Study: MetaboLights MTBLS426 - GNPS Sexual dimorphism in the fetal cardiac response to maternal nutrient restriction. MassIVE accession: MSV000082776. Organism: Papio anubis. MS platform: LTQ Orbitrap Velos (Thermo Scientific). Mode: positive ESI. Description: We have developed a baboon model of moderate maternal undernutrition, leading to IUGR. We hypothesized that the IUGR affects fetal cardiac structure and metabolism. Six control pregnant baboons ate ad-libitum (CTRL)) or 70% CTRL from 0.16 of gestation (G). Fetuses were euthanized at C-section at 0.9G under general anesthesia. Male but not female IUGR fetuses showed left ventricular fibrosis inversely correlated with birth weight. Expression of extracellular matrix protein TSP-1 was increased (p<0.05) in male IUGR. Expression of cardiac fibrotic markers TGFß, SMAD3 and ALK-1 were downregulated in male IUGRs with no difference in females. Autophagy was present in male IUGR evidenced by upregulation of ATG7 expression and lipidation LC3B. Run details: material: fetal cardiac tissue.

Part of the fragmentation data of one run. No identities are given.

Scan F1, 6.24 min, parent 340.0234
{"mz": [184.8239, 187.0562, 280.0022, 324.3500, 340.0243],
 "intensity": [268, 235, 327, 273, 10000]}

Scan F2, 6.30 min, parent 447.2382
{"mz": [99.0750, 141.1465, 197.1503, 213.2381, 237.1438, 289.0609, 307.2347, 334.1780, 341.0211, 359.9277, 381.4034, 387.2997, 388.2738, 393.3363, 405.3762, 411.3492, 412.2886, 423.1288, 425.1401, 429.3740, 430.3020, 431.1838],
 "intensity": [1433, 4722, 944, 733, 604, 7646, 1941, 641, 703, 870, 743, 1134, 906, 1147, 1122, 5557, 1305, 851, 1670, 10000, 2185, 5146]}

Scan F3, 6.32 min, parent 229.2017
{"mz": [115.0439, 119.0580, 132.9540, 151.0842, 153.1176, 155.8540, 158.9055, 187.0191, 194.1702, 211.2451, 212.2617],
 "intensity": [618, 811, 445, 496, 1405, 612, 463, 1459, 8447, 3955, 10000]}

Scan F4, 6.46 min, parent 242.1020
{"mz": [182.0475, 209.0569, 210.0103, 211.1059, 222.2590, 223.0515, 224.0459],
 "intensity": [331, 346, 2017, 840, 776, 10000, 3455]}

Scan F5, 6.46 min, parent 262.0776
{"mz": [176.0238, 177.0274, 178.0206, 196.0314, 262.0778],
 "intensity": [76, 120, 1564, 100, 10000]}

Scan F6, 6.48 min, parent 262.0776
{"mz": [176.2244, 177.1298, 178.0799, 179.2208, 196.0699, 220.2078, 226.1494, 227.1988, 244.3016, 245.1901],
 "intensity": [1881, 638, 10000, 655, 312, 512, 411, 445, 1030, 1373]}

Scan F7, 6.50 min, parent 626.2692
{"mz": [222.0981, 227.2066, 238.0311, 239.2365, 240.1212, 295.1255, 339.1294, 358.8514, 415.4471, 422.2635, 486.4550, 496.7712, 540.3225, 550.6295, 554.1088, 557.7642, 581.6284, 591.4883, 595.3759, 608.5651, 609.5328, 617.8350],
 "intensity": [623, 527, 984, 2061, 10000, 512, 735, 1066, 677, 481, 632, 462, 659, 643, 827, 451, 484, 1678, 452, 733, 1870, 1868]}

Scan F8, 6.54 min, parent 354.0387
{"mz": [103.1139, 137.8746, 141.1539, 148.0632, 155.1909, 222.1424, 224.1212, 225.0948, 240.2025, 249.9449, 253.2507, 284.0990, 294.0797, 296.2104, 306.1281, 313.2865, 318.1810, 319.2034, 322.3177, 336.2692, 337.2522, 352.0013],
 "intensity": [5220, 1542, 1499, 1659, 1284, 999, 1301, 1394, 1489, 6152, 1794, 2551, 3313, 2001, 1044, 1550, 1625, 2477, 1644, 10000, 6904, 1847]}

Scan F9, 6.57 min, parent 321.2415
{"mz": [183.0722, 221.1784, 251.1383, 261.0341, 263.2333, 277.3147, 279.1158, 285.2155, 291.3474, 303.2442, 304.2314],
 "intensity": [382, 302, 10000, 1792, 903, 514, 335, 1445, 608, 3728, 461]}

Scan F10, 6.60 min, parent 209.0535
{"mz": [126.9288, 141.0674, 142.9823, 165.0850, 166.9196, 180.1509, 180.9816, 191.0471],
 "intensity": [4026, 609, 375, 847, 802, 1313, 10000, 3042]}

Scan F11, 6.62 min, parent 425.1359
{"mz": [123.0076, 127.0211, 203.2386, 210.2163, 229.0879, 237.0664, 283.0173, 293.0785, 299.1430, 305.2067, 351.0920, 358.0635, 362.9630, 364.0117, 367.3137, 379.2858, 389.2786, 390.3183, 395.3334, 406.3081, 407.3663, 408.4559],
 "intensity": [3193, 1080, 1392, 1212, 1183, 1301, 1803, 989, 1104, 2073, 2057, 1548, 1220, 991, 1326, 1769, 2629, 1980, 1000, 4004, 10000, 2238]}

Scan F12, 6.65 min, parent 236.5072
{"mz": [116.9679, 125.0149, 163.0306, 184.0882, 190.0416, 191.0621, 195.0359, 218.0729, 219.0567, 220.0600],
 "intensity": [556, 696, 864, 326, 353, 1760, 967, 3254, 10000, 379]}

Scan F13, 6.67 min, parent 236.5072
{"mz": [195.0678, 218.0287, 219.0452, 220.0009],
 "intensity": [771, 2793, 10000, 1141]}

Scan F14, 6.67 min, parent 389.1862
{"mz": [105.0696, 106.0729, 107.0762],
 "intensity": [10000, 5420, 1416]}

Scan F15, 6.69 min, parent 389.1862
{"mz": [105.0191, 105.9889, 107.0359, 119.0539, 120.0307, 126.9899, 127.9543, 129.0049, 234.0638, 235.1097, 247.1272, 263.1086, 264.1357, 265.0677, 266.1393, 267.1204, 282.1299, 283.0851, 335.2477, 353.3318, 371.2872, 372.3156],
 "intensity": [10000, 6406, 1643, 548, 465, 1101, 631, 990, 372, 696, 395, 679, 1810, 1630, 1247, 845, 2456, 4116, 525, 1782, 2162, 833]}

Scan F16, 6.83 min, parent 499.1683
{"mz": [153.0852, 260.1218, 262.1054, 309.9826, 340.0270, 347.2929, 364.3762, 401.3681, 414.1702, 425.3356, 427.0439, 436.3689, 441.3633, 454.4404, 455.2173, 456.9694, 463.1880, 464.5598, 481.3145, 482.1682, 490.2169, 491.1822],
 "intensity": [1042, 4080, 10000, 3740, 3110, 1986, 925, 900, 970, 4097, 1694, 950, 3684, 1643, 1425, 2297, 1743, 6187, 4207, 1934, 3682, 2527]}

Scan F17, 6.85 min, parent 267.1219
{"mz": [81.0667, 91.0488, 105.1092, 111.0470, 119.0375, 120.9781, 129.0951, 130.8920, 147.0832, 163.1288, 197.1026, 207.1930, 208.9913, 211.2037, 225.0829, 231.1862, 235.2368, 239.1972, 249.2277, 251.1007],
 "intensity": [339, 333, 4612, 759, 312, 10000, 1823, 308, 3040, 327, 437, 557, 595, 532, 660, 340, 400, 443, 5459, 352]}

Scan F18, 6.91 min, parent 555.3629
{"mz": [166.0869, 216.0139, 298.2047, 299.2612, 338.7809, 341.3413, 416.3736, 423.3979, 424.5103, 488.5496, 517.5031, 537.4202, 544.1230, 546.9216, 547.5247],
 "intensity": [598, 1643, 7417, 666, 590, 2191, 360, 10000, 467, 903, 867, 606, 343, 632, 358]}

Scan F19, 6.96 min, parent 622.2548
{"mz": [125.0151, 163.0305, 184.0735, 184.0891, 191.0621, 218.0726, 219.0567, 236.0835],
 "intensity": [476, 761, 341, 349, 1378, 1016, 10000, 4590]}

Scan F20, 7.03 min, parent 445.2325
{"mz": [237.1173, 274.1883, 295.2172, 311.1010, 367.0444, 372.8985, 384.9665, 386.0966, 398.3123, 399.3526, 425.1350, 427.3428, 429.1773, 430.1566, 436.9191],
 "intensity": [504, 485, 891, 690, 428, 307, 648, 473, 477, 468, 342, 951, 10000, 1047, 4238]}

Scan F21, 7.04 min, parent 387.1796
{"mz": [96.9852, 105.0175, 118.9640, 126.9268, 144.9625, 233.0697, 245.0831, 263.0767, 265.1057, 281.1106, 369.2336],
 "intensity": [386, 10000, 751, 1437, 429, 550, 371, 1649, 1094, 4485, 409]}

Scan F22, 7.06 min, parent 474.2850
{"mz": [126.9505, 273.3264, 280.1862, 281.1082, 289.1903, 295.2120, 316.1357, 339.2755, 369.2908, 371.2690, 373.3149, 378.2776, 387.1539, 388.2380, 414.2508, 429.3180, 430.2050, 431.3166, 447.0380, 456.2425, 457.2553, 465.8784],
 "intensity": [988, 479, 433, 688, 562, 627, 513, 819, 672, 443, 603, 482, 10000, 552, 635, 1222, 834, 619, 457, 2415, 3499, 826]}

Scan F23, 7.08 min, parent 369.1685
{"mz": [105.0402, 233.1949, 249.1232, 263.1994, 295.2753, 310.2114, 323.2108, 327.2473, 333.2278, 351.2182],
 "intensity": [10000, 508, 1958, 937, 433, 309, 329, 377, 339, 1439]}

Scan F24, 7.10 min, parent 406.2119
{"mz": [162.1796, 212.1739, 229.1815, 276.1855, 305.0222, 310.1456, 316.0280, 334.2126, 336.8916, 343.2614, 345.1121, 346.0205, 348.8451, 361.3117, 362.0389, 363.7420, 370.3997, 374.4237, 383.8591, 388.3859, 389.2852, 391.3122],
 "intensity": [1788, 1151, 1044, 1869, 1881, 1011, 1101, 2207, 2335, 1997, 2253, 931, 2255, 2537, 2532, 1320, 1115, 1071, 1440, 6138, 10000, 897]}

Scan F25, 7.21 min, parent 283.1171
{"mz": [98.9838, 119.0490, 137.0597, 199.1435, 243.0190],
 "intensity": [326, 10000, 424, 455, 332]}

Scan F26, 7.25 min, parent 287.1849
{"mz": [83.0765, 99.0788, 109.1147, 155.1353, 171.1909, 177.0693, 180.9812, 185.1462, 203.2406, 213.1912, 215.2724, 227.0311, 229.1483, 243.0096, 245.0852, 249.1158, 255.2479, 259.3054, 262.2440, 269.2392, 270.2001, 273.1279],
 "intensity": [3550, 891, 662, 933, 826, 1952, 632, 1390, 948, 1327, 709, 1959, 1516, 2529, 2418, 1239, 1298, 866, 944, 10000, 1499, 1599]}

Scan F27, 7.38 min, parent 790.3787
{"mz": [133.0854, 184.0728, 221.0588, 357.4238, 370.1411, 422.3958, 518.0611, 605.5501, 729.5073],
 "intensity": [1337, 3262, 356, 363, 384, 352, 410, 10000, 376]}

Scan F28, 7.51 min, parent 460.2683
{"mz": [119.1267, 213.1650, 258.8784, 281.3224, 360.3507, 369.3600, 370.2036, 375.7906, 386.1076, 387.3585, 397.2876, 400.0905, 401.1803, 402.3943, 406.3691, 415.3387, 425.3970, 427.3833, 432.1982, 443.4594, 444.6848, 452.1039],
 "intensity": [430, 791, 621, 469, 657, 653, 646, 562, 688, 6465, 493, 566, 883, 486, 729, 10000, 954, 523, 674, 2847, 460, 542]}

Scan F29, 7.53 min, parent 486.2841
{"mz": [274.2144, 325.3251, 345.2390, 371.2396, 385.4679, 387.2919, 401.1520, 408.1110, 409.4859, 413.2039, 424.4047, 426.0762, 427.0711, 436.9677, 442.2835, 451.3729, 454.4593, 468.0161, 469.4403, 475.0579, 476.7030, 477.9275],
 "intensity": [934, 685, 773, 5249, 869, 4041, 1019, 573, 1251, 601, 703, 1952, 674, 3557, 566, 916, 556, 2476, 10000, 1320, 1089, 3284]}

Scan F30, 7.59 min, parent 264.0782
{"mz": [122.0961, 128.0635, 132.0853, 138.0934, 140.9564, 146.0698, 165.0586, 167.9955, 174.2225, 175.0005, 189.0660, 190.1735, 203.1615, 206.0019, 206.9602, 208.1441, 219.9688, 222.1183, 223.0554, 245.2390, 246.0789, 247.1470],
 "intensity": [1731, 2211, 4604, 2106, 1417, 996, 2625, 1024, 1611, 1190, 4702, 2639, 1747, 2722, 5952, 2134, 1462, 936, 1810, 2993, 10000, 2869]}

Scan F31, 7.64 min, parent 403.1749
{"mz": [146.9550, 197.0627, 217.0446, 250.2953, 276.1250, 283.3074, 285.2372, 303.1456, 318.1282, 343.0157, 344.3432, 358.0005, 359.1548, 360.2505, 361.1002, 366.2896, 367.2968, 368.3562, 371.2934, 384.7668, 385.4111, 386.2412],
 "intensity": [616, 680, 814, 568, 893, 3406, 529, 549, 1307, 2839, 737, 2664, 2040, 1396, 630, 714, 1578, 946, 1343, 2014, 10000, 2749]}

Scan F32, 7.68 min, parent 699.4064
{"mz": [123.1168, 133.0856, 202.1072, 216.1227, 228.1236, 284.1855, 298.2010, 402.2121, 416.2286, 485.2853, 499.3020, 699.4056],
 "intensity": [1124, 371, 10000, 6196, 404, 1400, 1516, 394, 1003, 3359, 534, 9136]}

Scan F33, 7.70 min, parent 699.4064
{"mz": [202.1547, 216.1648, 284.2260, 285.2225, 298.2061, 385.3392, 402.3801, 416.3495, 445.3937, 485.3994, 499.4187, 545.4025, 567.4402, 581.5014, 582.8787, 591.3806, 592.1327, 599.5603, 600.5206, 613.2272, 635.1927, 677.6808],
 "intensity": [2947, 4634, 1743, 541, 2065, 903, 580, 4094, 721, 7017, 795, 539, 3245, 4131, 794, 2079, 1971, 10000, 698, 490, 3499, 740]}

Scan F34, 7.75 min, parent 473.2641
{"mz": [184.1385, 217.2220, 253.2065, 258.0251, 289.0745, 361.1699, 372.4159, 391.3134, 405.3540, 412.2422, 413.1353, 415.2927, 426.4356, 427.3585, 429.1541, 431.2533, 437.3665, 441.3388, 453.3434, 454.9854, 455.6584, 465.5055],
 "intensity": [1824, 2266, 1895, 3196, 1780, 3604, 2573, 2089, 4380, 1725, 10000, 5244, 1877, 3345, 5430, 3364, 4863, 2257, 1926, 5132, 4377, 1797]}

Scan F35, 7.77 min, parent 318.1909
{"mz": [117.9247, 169.8757, 182.0948, 185.7750, 221.8590, 258.9584, 259.7238, 275.9859, 276.9695, 277.9700, 295.2784],
 "intensity": [630, 658, 582, 595, 753, 4619, 576, 1583, 10000, 1159, 667]}

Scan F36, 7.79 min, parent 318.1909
{"mz": [112.9915, 115.0215, 141.1428, 177.0257, 181.2232, 185.1678, 191.0618, 199.0075, 221.1848, 231.2567, 255.2193, 258.0916, 259.0945, 263.0611, 273.1488, 274.1760, 276.1064, 277.0179, 283.2377, 286.2478, 300.0813, 301.2269],
 "intensity": [3269, 960, 1388, 1924, 1009, 942, 1709, 1521, 986, 1959, 1866, 1514, 4685, 930, 2581, 1154, 2571, 3325, 892, 3396, 4277, 10000]}

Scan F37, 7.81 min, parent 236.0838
{"mz": [57.0720, 97.1171, 136.0612, 140.0281, 143.0749, 159.0829, 176.2257, 179.1403, 180.0382, 194.1748, 195.0585, 205.0946, 218.1345, 219.1178],
 "intensity": [507, 325, 2744, 501, 488, 792, 448, 1006, 977, 370, 486, 519, 3584, 10000]}

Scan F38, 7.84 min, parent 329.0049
{"mz": [98.9838, 109.9499, 174.9919, 176.9886, 183.0991, 226.9814, 227.1252, 230.1710, 252.9963, 255.1121, 269.1281, 297.1230, 308.1413],
 "intensity": [10000, 369, 2766, 1332, 593, 313, 2236, 345, 387, 5029, 1022, 8237, 361]}

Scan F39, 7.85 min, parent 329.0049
{"mz": [130.0826, 136.9768, 175.0164, 183.1303, 187.1302, 201.0793, 227.1937, 247.0468, 250.9953, 253.0046, 255.1704, 268.2112, 269.1734, 271.1907, 287.1912, 297.1076, 306.0471, 310.3826, 311.2981, 312.1951, 314.1073],
 "intensity": [357, 399, 738, 1134, 438, 342, 1461, 558, 3733, 9849, 360, 508, 1388, 558, 508, 10000, 305, 334, 2075, 421, 505]}

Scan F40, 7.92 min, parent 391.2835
{"mz": [148.9685, 167.1268, 257.1570, 261.2480, 279.1974, 347.0318, 373.3831],
 "intensity": [10000, 2147, 318, 911, 7031, 316, 1794]}

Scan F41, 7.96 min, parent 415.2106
{"mz": [105.0619, 119.0342, 127.1037, 133.0555, 247.1599, 277.1805, 279.1679, 295.1147, 299.2858, 397.3611],
 "intensity": [504, 10000, 446, 511, 392, 440, 388, 2517, 317, 1273]}

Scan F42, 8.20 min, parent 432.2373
{"mz": [216.1862, 217.1143, 241.2920, 267.1401, 281.2159, 321.0391, 322.1341, 355.3065, 369.2065, 372.1141, 373.0303, 374.4005, 376.1994, 387.2044, 400.3149, 414.3207, 415.2388],
 "intensity": [942, 497, 398, 1415, 471, 1187, 479, 421, 439, 864, 426, 321, 1278, 8408, 358, 1083, 10000]}

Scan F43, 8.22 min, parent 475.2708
{"mz": [224.1799, 305.6731, 327.2395, 363.2143, 387.1948, 391.2119, 394.2067, 415.1337, 416.3111, 417.2888, 419.4114, 422.3554, 429.2722, 430.3265, 440.2648, 443.1923, 449.1876, 452.7728, 457.2304, 458.1839, 463.7283, 464.4651],
 "intensity": [1298, 1886, 1814, 1656, 1923, 3323, 2267, 5996, 3337, 2788, 4312, 1234, 1361, 8228, 2861, 2542, 2129, 1796, 10000, 5322, 2722, 1976]}

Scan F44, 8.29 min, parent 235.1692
{"mz": [97.0843, 123.0903, 127.0401, 147.0143, 151.1086, 162.9438, 165.1142, 166.8571, 175.2213, 179.1499, 188.9708, 191.1060, 194.0027, 205.2216, 207.0569, 217.1519, 218.1118, 219.0970],
 "intensity": [1122, 622, 1228, 2091, 831, 613, 520, 502, 629, 694, 525, 385, 1416, 738, 509, 10000, 870, 864]}

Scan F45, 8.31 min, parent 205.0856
{"mz": [123.0290, 130.9621, 135.0239, 143.9933, 145.0397, 149.0881, 161.1737, 163.0269, 163.8893, 177.1470, 181.9413, 187.1105],
 "intensity": [311, 696, 2100, 3105, 8096, 1509, 815, 10000, 5244, 1394, 1166, 4304]}

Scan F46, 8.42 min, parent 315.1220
{"mz": [97.9808, 117.1428, 170.1225, 187.0765, 199.1081, 210.1820, 227.2683, 241.1642, 254.0833, 255.1483, 257.2322, 258.3199, 267.3248, 269.3284, 273.2129, 279.2754, 283.2482, 286.3394, 288.0793, 296.2893, 297.2564],
 "intensity": [1230, 681, 707, 5205, 1199, 1792, 2028, 1023, 1534, 7412, 2068, 2299, 1431, 6167, 5107, 5146, 4368, 1499, 942, 440, 10000]}

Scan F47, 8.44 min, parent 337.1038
{"mz": [121.0826, 125.0874, 133.1758, 167.2051, 177.1295, 181.1866, 197.0437, 231.2649, 235.1774, 239.2770, 264.1873, 266.1808, 271.2866, 277.1187, 281.2536, 283.1684, 286.1889, 293.2852, 294.1654, 301.3124, 317.8574, 319.3136],
 "intensity": [2111, 930, 1047, 2273, 2025, 759, 996, 1003, 960, 1388, 1398, 1178, 870, 3420, 1263, 2262, 1147, 829, 740, 1819, 1040, 10000]}

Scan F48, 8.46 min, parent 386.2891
{"mz": [85.0381, 105.0950, 109.0435, 144.9740, 165.1770, 174.1678, 183.1304, 189.1752, 219.2224, 246.2799, 276.9851, 325.3297, 327.2116, 328.2492, 331.2501, 343.2094, 344.7189, 350.3318, 363.8427, 368.3666, 369.2907, 377.7978],
 "intensity": [1527, 699, 860, 1760, 1919, 637, 1517, 2145, 805, 701, 696, 737, 4412, 1116, 1340, 1187, 1431, 1906, 537, 10000, 2864, 2203]}

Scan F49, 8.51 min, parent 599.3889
{"mz": [159.0827, 184.1202, 202.1368, 216.0442, 298.1687, 302.1705, 385.2672, 386.2622, 411.3279, 416.2238, 424.4059, 467.3984, 538.5328, 581.4176, 590.8591, 591.4622],
 "intensity": [784, 709, 670, 8467, 10000, 3594, 8848, 339, 311, 5312, 577, 8906, 939, 345, 476, 311]}

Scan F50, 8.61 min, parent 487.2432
{"mz": [375.2651, 427.3418, 429.0159, 430.0034, 431.2260, 434.4315, 465.8192, 467.1190, 469.2421, 470.3355, 478.3777],
 "intensity": [2281, 581, 370, 821, 10000, 1132, 322, 337, 1370, 418, 473]}

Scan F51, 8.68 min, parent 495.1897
{"mz": [127.0154, 179.0465, 181.0255, 195.0415, 209.0582, 227.0468, 257.0579, 283.1092, 313.1192, 320.9961, 369.1823, 439.1277, 466.1308, 495.1901],
 "intensity": [749, 1175, 2947, 3240, 456, 441, 538, 1814, 4749, 300, 8594, 10000, 313, 7319]}

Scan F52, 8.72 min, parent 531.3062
{"mz": [237.0997, 311.1522, 319.0901, 347.1254, 351.3616, 354.0802, 384.3406, 387.2625, 414.2933, 427.3079, 431.2636, 439.7693, 445.3279, 449.2561, 455.2105, 471.0815, 472.9380, 487.1303, 490.2872, 506.0923, 513.1321, 514.3516],
 "intensity": [2786, 2698, 2566, 2598, 4641, 1948, 2034, 2024, 3340, 3694, 2343, 1976, 4846, 2949, 2500, 2600, 3740, 7681, 3137, 2959, 10000, 2637]}

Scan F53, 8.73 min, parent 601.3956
{"mz": [102.0911, 103.0944, 115.1290, 123.1167, 138.0488, 202.1050, 216.1222, 217.1257, 218.1286, 299.2046, 300.2085, 315.3158, 341.0600, 362.8178, 385.2674, 386.2722, 387.2740, 389.0636, 418.2787, 493.1700, 497.1191, 601.3948],
 "intensity": [5386, 1448, 509, 1327, 463, 481, 2725, 1545, 865, 681, 605, 451, 488, 471, 857, 944, 1074, 471, 423, 420, 468, 10000]}

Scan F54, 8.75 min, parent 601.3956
{"mz": [184.0730, 216.0576, 217.1169, 298.2601, 299.1013, 300.1801, 385.3358, 386.3756, 387.3110, 408.2417, 417.3148, 418.3061, 430.3523, 469.4682, 481.2127, 492.5596, 503.3589, 541.1793, 564.8289, 583.1985, 584.3577, 592.2677],
 "intensity": [3835, 4119, 6279, 8179, 5088, 5376, 1912, 5732, 5879, 2668, 3071, 3489, 2139, 10000, 1943, 2357, 2316, 2524, 2905, 3271, 8745, 2256]}

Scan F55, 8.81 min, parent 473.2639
{"mz": [155.0096, 252.2265, 283.2124, 304.2128, 331.2382, 361.2122, 371.3018, 372.2790, 373.2779, 393.3489, 413.4026, 414.2122, 415.9282, 425.4510, 427.2016, 428.4660, 429.2859, 439.2697, 446.9522, 455.1401, 456.2984, 464.1821],
 "intensity": [1406, 1161, 3479, 2133, 2161, 1691, 6719, 10000, 3269, 1409, 2086, 1434, 1807, 3152, 1705, 1517, 1100, 1851, 1331, 7539, 3218, 3357]}

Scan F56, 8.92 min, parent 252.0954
{"mz": [86.9184, 112.9546, 114.0116, 124.1041, 137.0624, 138.1182, 156.1152, 164.1020, 166.1465, 175.9545, 180.2129, 192.2339, 206.2116, 210.1513, 234.1315, 235.2862],
 "intensity": [739, 984, 1300, 431, 921, 3589, 594, 1467, 1509, 502, 1125, 2274, 2947, 572, 10000, 3979]}

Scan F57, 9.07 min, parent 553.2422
{"mz": [137.0719, 240.2940, 319.1775, 396.8046, 423.2505, 439.3342, 459.1966, 467.0329, 468.2777, 477.3248, 480.0580, 482.0518, 488.2242, 492.9385, 495.2515, 508.4476, 511.3425, 521.4039, 526.7795, 535.0640, 536.4199, 544.9020],
 "intensity": [323, 327, 422, 475, 308, 508, 489, 1177, 585, 331, 620, 323, 392, 1144, 10000, 315, 608, 613, 697, 2324, 1483, 1458]}

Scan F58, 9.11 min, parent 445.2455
{"mz": [139.0345, 247.2223, 253.3075, 271.2689, 341.0890, 364.3449, 384.9875, 386.1404, 393.3285, 399.4045, 403.3634, 405.0475, 409.4662, 417.2844, 419.1788, 419.9692, 426.7689, 427.4084, 428.5125, 429.1707, 436.9028, 438.9987],
 "intensity": [310, 341, 408, 4951, 1287, 353, 415, 305, 392, 1037, 430, 304, 1443, 395, 325, 468, 1246, 2954, 667, 10000, 3784, 406]}

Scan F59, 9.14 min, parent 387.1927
{"mz": [105.0696, 175.0151, 176.0182, 231.0782, 232.0813, 275.0680, 276.0709, 331.1302, 332.1335],
 "intensity": [301, 1025, 409, 453, 560, 494, 727, 2627, 10000]}

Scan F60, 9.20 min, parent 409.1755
{"mz": [121.0110, 122.9759, 136.1006, 200.1431, 235.1204, 245.2560, 273.1776, 307.3423, 320.2525, 323.2862, 349.1689, 351.0758, 364.9953, 372.6918, 373.2964, 374.3396, 377.2299, 381.4141, 383.0732, 387.3124, 391.2623, 392.2448],
 "intensity": [700, 724, 792, 1043, 1028, 806, 812, 1147, 789, 1003, 3672, 915, 1471, 1070, 1332, 1265, 1091, 729, 4424, 2781, 10000, 6392]}

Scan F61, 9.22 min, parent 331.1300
{"mz": [83.0641, 139.0461, 161.1178, 175.1256, 177.0595, 185.0166, 215.1845, 217.2538, 227.1990, 229.0763, 231.0429, 245.0898, 252.9883, 255.0434, 256.3227, 270.1058, 271.2182, 275.1232, 285.2231, 290.1448, 313.1939, 314.3053],
 "intensity": [2791, 2395, 1085, 5879, 2993, 905, 3044, 784, 1505, 1061, 2693, 1182, 3953, 1125, 883, 734, 2751, 10000, 784, 1183, 6494, 2236]}

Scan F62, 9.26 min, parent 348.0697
{"mz": [135.9979, 170.9515, 285.3198, 288.2039, 305.9255, 313.2007, 316.3441, 327.3748, 330.0310, 331.3351, 339.7181],
 "intensity": [10000, 476, 405, 341, 494, 844, 387, 853, 1198, 1040, 1333]}

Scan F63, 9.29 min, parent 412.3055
{"mz": [127.0910, 145.0387, 191.2325, 209.1807, 216.1082, 227.1431, 279.1863, 283.2368, 284.1878, 286.3381, 347.2997, 351.3239, 352.1596, 363.9320, 367.4166, 368.1650, 370.9749, 381.8563, 394.2923, 395.2935, 404.3597, 408.4141],
 "intensity": [972, 3301, 3726, 3289, 1080, 781, 1249, 1692, 2278, 820, 879, 1093, 2286, 1489, 1514, 950, 1327, 2108, 8862, 10000, 4954, 1409]}
